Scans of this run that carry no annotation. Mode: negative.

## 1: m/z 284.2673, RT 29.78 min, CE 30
Large (over 30%): 284.2675
Medium (10 to 30%): 59.0139, 77.1117, 96.8922

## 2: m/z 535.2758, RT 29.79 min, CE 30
Large (over 30%): 59.0139, 61.9883, 84.0927, 238.9329, 345.1821

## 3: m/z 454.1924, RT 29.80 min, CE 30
Large (over 30%): 61.9883, 121.4799
Medium (10 to 30%): 55.6005, 120.3978, 205.3523, 286.4888

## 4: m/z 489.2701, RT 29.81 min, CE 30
Large (over 30%): 52.9480, 59.0138, 61.9885, 62.0719, 87.0085, 94.0426, 100.9337, 106.9559, 159.1438, 179.1261, 207.1510, 287.7217, 337.8833

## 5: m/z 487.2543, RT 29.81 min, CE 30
Large (over 30%): 94.9702, 101.8441, 110.0653, 115.1878, 124.7125, 274.5558

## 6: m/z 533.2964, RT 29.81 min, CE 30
Large (over 30%): 57.0606, 61.9886, 158.9757, 330.3379

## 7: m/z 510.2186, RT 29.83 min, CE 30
Large (over 30%): 61.9883
Medium (10 to 30%): 62.6879, 70.6920, 79.4042, 189.3443

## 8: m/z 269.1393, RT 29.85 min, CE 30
Large (over 30%): 269.2125, 269.2490
Medium (10 to 30%): 269.1790

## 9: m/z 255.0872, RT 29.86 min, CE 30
Large (over 30%): 173.0451

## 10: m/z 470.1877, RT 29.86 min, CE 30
Large (over 30%): 61.9884, 159.0706
Medium (10 to 30%): 62.0375, 296.9915

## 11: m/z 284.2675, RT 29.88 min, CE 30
Large (over 30%): 284.2670
Medium (10 to 30%): 202.0275, 202.9889
Small (up to 10%): 52.0511

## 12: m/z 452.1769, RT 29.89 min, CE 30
Large (over 30%): 61.9884
Medium (10 to 30%): 65.1398, 113.1261, 125.1595, 142.6084, 235.6917

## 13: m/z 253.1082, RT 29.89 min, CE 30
Large (over 30%): 51.4495, 51.8226, 54.4226, 56.3202, 65.7172, 69.2557, 124.4646, 186.7464, 209.1557, 222.2811

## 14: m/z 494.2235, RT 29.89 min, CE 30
Large (over 30%): 61.9882
Medium (10 to 30%): 90.6113, 103.4837, 106.8803, 116.7100, 341.4793

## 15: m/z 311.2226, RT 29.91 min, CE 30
Large (over 30%): 114.9213, 116.1341, 176.0164, 267.8659, 311.2206

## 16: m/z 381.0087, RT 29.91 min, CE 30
Large (over 30%): 217.0025
Medium (10 to 30%): 50.0428, 59.0142, 61.9884, 253.7641, 280.1317

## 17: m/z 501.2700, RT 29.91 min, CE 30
Large (over 30%): 53.9742, 57.0349, 59.0139, 88.9503, 129.9885, 143.8593

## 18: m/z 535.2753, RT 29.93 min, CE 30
Large (over 30%): 61.9882, 70.8799, 213.9399, 479.1783

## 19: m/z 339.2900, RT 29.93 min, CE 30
Large (over 30%): 99.4502, 145.9901, 339.2911

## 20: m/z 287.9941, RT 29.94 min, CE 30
Large (over 30%): 59.0137
Medium (10 to 30%): 61.4296, 61.7967, 61.8078, 75.5434, 168.9309

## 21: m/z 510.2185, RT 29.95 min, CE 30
Large (over 30%): 61.9884
Medium (10 to 30%): 73.9167, 74.9389, 117.0012, 268.7888, 404.8830

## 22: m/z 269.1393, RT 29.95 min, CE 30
Large (over 30%): 143.0709

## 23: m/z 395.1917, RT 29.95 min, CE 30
Large (over 30%): 61.9881, 79.9149, 332.8282, 344.7772

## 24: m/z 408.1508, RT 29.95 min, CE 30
Large (over 30%): 61.9883
Medium (10 to 30%): 102.6948, 176.6011

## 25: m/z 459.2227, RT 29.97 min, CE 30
Large (over 30%): 59.0139, 112.9864, 429.4452

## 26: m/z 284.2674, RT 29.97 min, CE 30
Large (over 30%): 284.2676
Medium (10 to 30%): 78.3281, 89.1881, 244.4594
Small (up to 10%): 66.0197, 135.3826, 181.4071, 192.5839, 219.1556

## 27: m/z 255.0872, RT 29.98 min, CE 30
Large (over 30%): 173.0460

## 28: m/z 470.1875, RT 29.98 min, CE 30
Large (over 30%): 61.9883
Medium (10 to 30%): 83.9209, 116.0514, 161.8811

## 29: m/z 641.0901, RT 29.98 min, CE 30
Large (over 30%): 94.9971, 173.0253, 279.9724, 624.5212

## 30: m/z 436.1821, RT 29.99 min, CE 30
Large (over 30%): 61.9883
Medium (10 to 30%): 186.0984, 248.8056, 391.4443

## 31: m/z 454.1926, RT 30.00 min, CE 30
Large (over 30%): 61.9882
Medium (10 to 30%): 55.6628, 76.4616, 111.9907, 115.8163, 134.4482, 180.7333, 335.9301

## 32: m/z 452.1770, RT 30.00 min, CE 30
Large (over 30%): 61.9884
Medium (10 to 30%): 52.8967, 103.0688, 125.0784

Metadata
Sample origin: Caenorhabditis elegans
Acquired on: Thermo Orbitrap ID-X Tribrid
Method: negative mode lipidomics, C18
Genotype: wild type
Material: whole worms (day 1 adults)
Medium: NGM plates with OP50, 51 mM NaCl
Time: day 1 adult
Sample: sample source: C.Elegans tissue
Data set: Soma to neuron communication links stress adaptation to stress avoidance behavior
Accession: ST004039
